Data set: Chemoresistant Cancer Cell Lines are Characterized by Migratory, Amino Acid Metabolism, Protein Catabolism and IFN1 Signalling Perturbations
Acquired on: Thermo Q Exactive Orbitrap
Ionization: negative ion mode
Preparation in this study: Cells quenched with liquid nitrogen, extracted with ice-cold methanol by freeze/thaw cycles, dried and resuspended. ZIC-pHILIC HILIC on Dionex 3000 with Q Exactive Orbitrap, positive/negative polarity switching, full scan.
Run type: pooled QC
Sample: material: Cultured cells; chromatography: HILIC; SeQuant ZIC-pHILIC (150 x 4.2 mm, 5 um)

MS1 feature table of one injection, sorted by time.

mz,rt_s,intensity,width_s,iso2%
89.941,373,6.0e5,14,-
470.631,375,2.7e6,93,-
216.795,376,1.5e6,73,-
292.813,376,1.3e6,86,-
288.816,378,2.2e6,89,-
187.839,378,1.8e6,86,-
302.832,378,1.3e6,71,-
199.884,379,2.6e6,89,-
203.880,379,5.6e5,49,-
183.889,380,1.2e6,72,-
96.935,381,2.9e6,4,-
210.882,381,2.0e6,88,-
169.873,381,1.6e6,90,-
201.183,381,9.6e5,15,-
213.899,382,3.0e6,72,-
215.897,382,2.8e6,69,-
121.949,382,7.4e5,93,-
217.895,382,6.8e5,64,-
173.869,382,4.3e5,54,-
259.782,383,4.0e5,62,-
301.813,384,7.3e5,119,-
304.830,386,1.8e6,59,-
390.747,386,3.9e5,56,-
96.935,387,3.3e6,24,-
201.124,387,9.2e5,8,-
332.659,387,5.8e5,15,-
224.878,387,3.8e5,59,-
201.119,388,9.0e5,11,-
119.951,389,1.5e6,90,-
185.886,390,1.1e6,75,-
96.969,390,6.1e5,158,-
128.917,390,4.0e5,41,-
91.939,390,3.7e5,52,-
299.814,391,1.4e6,77,-
379.747,391,1.3e6,73,-
159.066,391,7.5e5,9,-
393.762,391,6.2e5,53,-
330.662,391,4.0e5,43,-
377.748,392,7.3e5,65,-
201.113,393,1.8e6,6,-
201.191,393,7.4e5,12,-
654.490,394,1.0e6,63,-
299.047,394,4.5e5,39,-
567.556,395,8.6e5,74,-
381.744,395,8.3e5,45,-
178.873,395,8.0e5,72,-
475.629,395,4.1e5,31,-
306.828,396,8.2e5,62,-
236.759,397,2.1e6,59,-
238.756,397,4.5e5,49,-
201.174,398,1.6e6,20,-
191.835,398,8.3e5,77,-
89.941,398,7.6e5,35,-
153.878,398,7.1e5,64,-
301.045,398,3.8e5,43,-
228.204,399,5.9e5,48,-
575.578,399,5.3e5,37,-
470.676,399,4.6e5,27,-
189.837,400,1.9e6,91,-
312.776,400,1.0e6,66,-
577.575,400,6.2e5,46,-
204.157,400,4.5e5,29,-
561.562,400,2.1e6,94,-
290.082,400,1.2e6,27,-
650.494,400,8.0e5,59,-
395.760,400,5.0e5,31,-
476.912,400,3.9e5,20,-
201.134,401,2.2e6,26,-
201.118,401,1.8e6,5,-
212.880,401,6.1e5,61,-
414.969,401,4.8e5,31,-
387.980,401,4.6e5,27,-
201.169,402,3.1e6,24,-
265.147,402,4.1e5,62,-
221.845,403,2.8e6,87,-
403.305,403,5.1e5,18,-
317.807,403,3.8e5,44,-
478.910,404,6.2e5,15,-
389.978,404,5.6e5,15,-
223.843,404,5.1e5,66,-
652.492,405,1.2e6,56,-
292.080,405,4.9e5,26,-
201.124,406,1.5e6,25,-
492.638,406,3.7e5,18,-
201.165,407,2.6e6,21,-
201.185,407,1.4e6,13,-
395.714,407,1.4e6,59,-
381.202,407,5.5e5,21,-
263.071,408,5.0e5,30,-
317.884,408,5.0e5,21,-
468.679,408,4.8e5,61,-
241.217,408,4.3e5,74,-
129.044,408,3.8e5,11,-
199.134,409,8.2e5,23,-
579.574,409,6.0e5,38,-
155.876,409,5.9e5,67,-
554.594,409,3.7e5,36,-
565.558,410,2.0e6,75,-
201.113,410,1.2e6,6,-
406.816,410,5.6e5,12,-
